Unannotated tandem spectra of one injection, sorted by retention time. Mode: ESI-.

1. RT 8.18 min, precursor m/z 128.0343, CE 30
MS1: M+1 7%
85.864: 1%, 128.034: 100%

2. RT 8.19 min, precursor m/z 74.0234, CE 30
70.724: 2%, 74.023: 100%

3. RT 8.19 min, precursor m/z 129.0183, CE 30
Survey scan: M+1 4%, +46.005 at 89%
55.391: 74%, 61.642: 58%, 62.527: 68%, 67.018: 100%, 72.261: 77%, 91.418: 79%

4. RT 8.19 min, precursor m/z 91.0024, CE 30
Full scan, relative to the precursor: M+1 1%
58.221: 99%, 70.119: 100%

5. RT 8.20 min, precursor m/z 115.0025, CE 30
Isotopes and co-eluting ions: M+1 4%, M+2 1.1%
71.013: 100%, 115.003: 13%

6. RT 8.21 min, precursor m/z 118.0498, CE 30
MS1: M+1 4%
72.008: 47%, 74.023: 100%, 118.050: 19%

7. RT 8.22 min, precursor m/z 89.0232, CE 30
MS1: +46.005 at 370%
50.119: 7%, 51.315: 7%, 59.013: 10%, 64.183: 8%, 65.481: 8%, 72.653: 7%,
75.952: 7%, 89.023: 100%

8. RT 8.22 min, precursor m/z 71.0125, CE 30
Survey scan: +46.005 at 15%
60.179: 8%, 69.210: 7%, 71.013: 100%

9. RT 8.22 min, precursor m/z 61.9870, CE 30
61.987: 100%

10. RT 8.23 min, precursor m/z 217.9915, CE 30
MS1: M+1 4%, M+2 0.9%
115.003: 20%, 133.013: 100%

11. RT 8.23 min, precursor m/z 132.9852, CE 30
71.013: 59%, 72.992: 14%, 89.023: 8%, 115.003: 100%

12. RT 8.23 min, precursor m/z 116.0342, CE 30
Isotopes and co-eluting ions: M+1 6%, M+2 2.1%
72.044: 10%, 74.023: 100%, 116.033: 5%

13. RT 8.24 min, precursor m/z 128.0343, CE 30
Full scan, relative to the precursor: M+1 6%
61.801: 2%, 82.028: 2%, 86.748: 2%, 112.293: 2%, 120.560: 2%, 128.034: 100%

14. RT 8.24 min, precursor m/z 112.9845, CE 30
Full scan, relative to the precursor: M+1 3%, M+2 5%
53.959: 87%, 55.719: 100%

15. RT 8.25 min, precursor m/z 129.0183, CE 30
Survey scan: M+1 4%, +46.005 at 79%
59.671: 87%, 80.973: 100%, 112.165: 94%

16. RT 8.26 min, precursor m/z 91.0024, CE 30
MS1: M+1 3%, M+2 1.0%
51.786: 100%, 59.229: 98%, 60.591: 91%

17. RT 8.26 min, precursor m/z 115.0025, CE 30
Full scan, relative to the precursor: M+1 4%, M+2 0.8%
71.013: 100%, 115.002: 9%

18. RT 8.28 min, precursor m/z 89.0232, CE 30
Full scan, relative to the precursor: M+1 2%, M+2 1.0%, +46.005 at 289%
59.013: 7%, 60.410: 5%, 64.661: 5%, 68.706: 5%, 85.879: 5%, 89.023: 100%

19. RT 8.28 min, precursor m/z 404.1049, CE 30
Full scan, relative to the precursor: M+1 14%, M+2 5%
61.987: 100%

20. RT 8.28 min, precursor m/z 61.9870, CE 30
61.987: 100%

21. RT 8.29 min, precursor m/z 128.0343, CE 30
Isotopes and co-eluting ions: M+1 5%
65.341: 1%, 82.029: 2%, 87.714: 1%, 97.070: 1%, 108.492: 1%, 128.034: 100%

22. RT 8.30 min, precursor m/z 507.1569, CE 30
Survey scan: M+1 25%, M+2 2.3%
75.007: 15%, 129.018: 5%, 165.040: 100%

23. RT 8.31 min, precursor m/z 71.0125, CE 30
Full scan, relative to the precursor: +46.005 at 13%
53.002: 8%, 57.083: 6%, 71.013: 100%

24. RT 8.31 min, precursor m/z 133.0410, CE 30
71.013: 60%, 72.992: 14%, 89.023: 8%, 115.003: 100%

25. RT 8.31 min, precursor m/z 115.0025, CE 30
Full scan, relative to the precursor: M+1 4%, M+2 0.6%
71.013: 100%, 115.003: 9%

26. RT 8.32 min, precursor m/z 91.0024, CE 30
55.403: 78%, 61.085: 100%, 61.714: 81%, 73.538: 81%, 78.773: 75%, 89.322: 76%

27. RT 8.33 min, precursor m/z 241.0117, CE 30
78.958: 31%, 96.968: 17%, 120.968: 8%, 241.012: 100%

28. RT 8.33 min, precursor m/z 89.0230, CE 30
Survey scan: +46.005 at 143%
52.662: 5%, 59.012: 11%, 81.772: 5%, 89.023: 100%

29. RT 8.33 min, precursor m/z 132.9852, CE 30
71.013: 60%, 72.992: 10%, 89.023: 9%, 115.003: 100%

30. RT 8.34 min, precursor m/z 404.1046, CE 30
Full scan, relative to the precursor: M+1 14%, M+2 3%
61.987: 100%

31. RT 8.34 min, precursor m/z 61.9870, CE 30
61.987: 100%

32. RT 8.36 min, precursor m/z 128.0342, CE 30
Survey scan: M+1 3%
59.878: 2%, 82.028: 2%, 108.809: 2%, 128.034: 100%

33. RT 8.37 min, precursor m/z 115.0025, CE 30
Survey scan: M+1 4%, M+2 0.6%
71.013: 100%, 115.003: 15%

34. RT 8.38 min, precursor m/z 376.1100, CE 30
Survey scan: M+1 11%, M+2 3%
61.987: 100%

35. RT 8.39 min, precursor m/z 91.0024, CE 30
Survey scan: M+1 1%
51.731: 100%, 58.387: 99%

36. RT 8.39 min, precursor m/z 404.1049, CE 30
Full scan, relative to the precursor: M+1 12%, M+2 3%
61.987: 100%

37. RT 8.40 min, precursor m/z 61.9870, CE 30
61.987: 100%

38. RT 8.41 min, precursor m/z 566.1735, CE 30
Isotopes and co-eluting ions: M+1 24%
119.049: 4%, 163.039: 14%, 224.056: 100%

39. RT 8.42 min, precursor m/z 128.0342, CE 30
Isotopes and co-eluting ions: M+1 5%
77.928: 1%, 82.029: 2%, 120.553: 1%, 128.034: 100%

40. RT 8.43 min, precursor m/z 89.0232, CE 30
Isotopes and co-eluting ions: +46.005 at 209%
59.012: 18%, 87.159: 8%, 89.023: 100%

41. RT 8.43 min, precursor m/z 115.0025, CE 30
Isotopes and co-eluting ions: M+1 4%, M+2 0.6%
71.013: 100%, 115.002: 12%

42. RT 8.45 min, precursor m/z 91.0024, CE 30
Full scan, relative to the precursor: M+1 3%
51.918: 90%, 52.751: 100%, 58.447: 97%

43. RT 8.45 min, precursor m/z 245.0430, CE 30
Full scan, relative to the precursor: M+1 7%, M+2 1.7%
78.958: 20%, 152.995: 66%, 171.006: 31%, 245.043: 100%

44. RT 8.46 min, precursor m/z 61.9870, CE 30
61.987: 100%

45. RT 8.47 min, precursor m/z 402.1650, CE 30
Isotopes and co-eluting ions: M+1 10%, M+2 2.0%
127.050: 11%, 145.061: 100%

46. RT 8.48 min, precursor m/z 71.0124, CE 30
71.013: 100%

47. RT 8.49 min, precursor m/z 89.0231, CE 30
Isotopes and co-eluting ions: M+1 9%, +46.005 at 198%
59.013: 4%, 60.992: 20%, 71.013: 6%, 89.023: 100%

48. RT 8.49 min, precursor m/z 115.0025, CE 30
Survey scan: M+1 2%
71.013: 100%, 115.003: 12%

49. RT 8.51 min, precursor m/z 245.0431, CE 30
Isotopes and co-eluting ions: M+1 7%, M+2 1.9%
78.958: 23%, 152.995: 76%, 171.006: 34%, 245.043: 100%

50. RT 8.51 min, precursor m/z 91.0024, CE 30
71.848: 100%

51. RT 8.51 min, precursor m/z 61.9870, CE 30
61.987: 100%

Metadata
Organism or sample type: Arabidopsis thaliana
Acquired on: Thermo Q Exactive HF hybrid Orbitrap
Preparation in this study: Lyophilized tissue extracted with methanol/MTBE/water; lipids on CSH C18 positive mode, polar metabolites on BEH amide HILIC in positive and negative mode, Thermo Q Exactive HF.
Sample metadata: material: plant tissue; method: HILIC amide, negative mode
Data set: Arabidopsis Nit1 knockout metabolomics
